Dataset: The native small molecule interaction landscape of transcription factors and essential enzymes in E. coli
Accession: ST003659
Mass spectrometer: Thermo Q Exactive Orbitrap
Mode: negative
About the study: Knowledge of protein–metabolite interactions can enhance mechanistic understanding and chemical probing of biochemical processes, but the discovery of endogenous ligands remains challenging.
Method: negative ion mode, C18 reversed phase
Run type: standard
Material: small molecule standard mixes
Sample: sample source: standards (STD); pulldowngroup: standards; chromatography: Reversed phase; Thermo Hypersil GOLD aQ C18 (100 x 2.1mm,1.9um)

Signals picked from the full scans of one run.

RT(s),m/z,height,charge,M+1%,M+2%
269,375.202,3.0e4,-,-,-
269,159.978,2.2e4,-,-,-
270,205.013,6.1e4,-,-,-
270,649.184,5.7e4,-,-,-
270,353.215,4.9e4,-,-,-
270,351.218,2.8e4,-,-,-
270,267.013,2.7e4,-,-,-
271,399.274,6.2e4,-,-,-
271,339.216,5.1e4,-,-,-
271,413.290,4.2e4,-,-,-
271,425.291,3.8e4,-,-,-
271,159.891,3.4e4,-,-,-
271,173.953,3.3e4,-,-,-
271,363.087,3.1e4,-,-,-
271,479.248,3.1e4,-,-,-
271,223.006,3.0e4,-,-,-
271,427.269,2.9e4,-,-,-
271,164.835,2.4e4,-,-,-
272,323.222,6.6e4,-,-,-
272,355.158,6.5e4,-,-,-
272,775.222,6.4e4,-,-,-
272,417.138,6.3e4,-,-,-
272,200.858,6.1e4,-,-,-
272,312.226,6.0e4,-,-,-
272,393.063,5.5e4,-,-,-
272,613.242,5.5e4,-,-,-
272,343.212,5.3e4,-,-,-
272,473.056,4.7e4,-,-,-
272,547.311,4.5e4,-,-,-
272,359.243,3.6e4,-,-,-
272,413.254,3.4e4,-,-,-
272,173.117,3.3e4,-,-,-
272,175.019,3.1e4,-,-,-
272,245.157,3.0e4,-,-,-
272,159.101,2.8e4,-,-,-
272,249.038,2.7e4,-,-,-
272,193.014,2.5e4,-,-,-
272,415.269,2.5e4,-,-,-
273,511.059,6.3e4,-,-,-
273,929.351,6.1e4,-,-,-
273,161.934,5.7e4,-,-,-
273,406.014,5.3e4,-,-,-
273,342.207,5.1e4,-,-,-
273,385.259,5.0e4,-,-,-
273,395.113,4.3e4,-,-,-
273,329.197,3.7e4,-,-,-
273,469.280,3.6e4,-,-,-
273,409.129,3.0e4,-,-,-
273,208.990,3.0e4,-,-,-
274,307.118,6.3e4,-,-,-
274,655.029,6.1e4,-,-,-
274,605.046,6.0e4,-,-,-
274,397.258,5.3e4,-,-,-
274,509.093,5.1e4,-,-,-
274,441.285,4.9e4,-,-,-
274,231.050,4.6e4,-,-,-
274,230.938,4.4e4,-,-,-
274,266.017,4.3e4,-,-,-
274,251.054,4.3e4,-,-,-
274,179.034,4.0e4,-,-,-
274,493.047,3.5e4,-,-,-
274,455.301,3.4e4,-,-,-
274,579.047,3.3e4,-,-,-
274,248.971,3.1e4,-,-,-
274,222.009,2.4e4,-,-,-
275,538.062,6.4e4,-,-,-
275,481.106,6.3e4,-,-,-
275,316.958,5.3e4,-,-,-
275,533.047,4.1e4,-,-,-
275,178.999,3.7e4,-,-,-
276,403.089,5.4e4,-,-,-
276,276.053,5.0e4,-,-,-
276,252.928,4.6e4,-,-,-
276,204.017,4.4e4,-,-,-
276,260.045,4.1e4,-,-,-
276,381.264,3.9e4,-,-,-
276,199.006,3.8e4,-,-,-
276,216.038,3.4e4,-,-,-
276,275.057,3.3e4,-,-,-
276,313.098,2.5e4,-,-,-
276,159.007,2.5e4,-,-,-
277,230.147,5.4e4,-,-,-
277,337.238,3.7e4,-,-,-
277,315.217,2.8e4,-,-,-
277,443.228,2.4e4,-,-,-
277,159.844,2.2e4,-,-,-
277,439.269,2.0e4,-,-,-
278,183.138,6.2e4,-,-,-
278,221.022,2.7e4,-,-,-
278,367.117,2.4e4,-,-,-
278,238.912,2.3e4,-,-,-
278,341.160,2.1e4,-,-,-
278,314.114,2.0e4,-,-,-
278,341.179,2.0e4,-,-,-
278,455.265,1.7e4,-,-,-
279,258.906,3.5e4,-,-,-
280,515.149,3.2e4,-,-,-
280,269.045,2.6e4,-,-,-
280,311.150,2.0e4,-,-,-
280,455.141,2.0e4,-,-,-
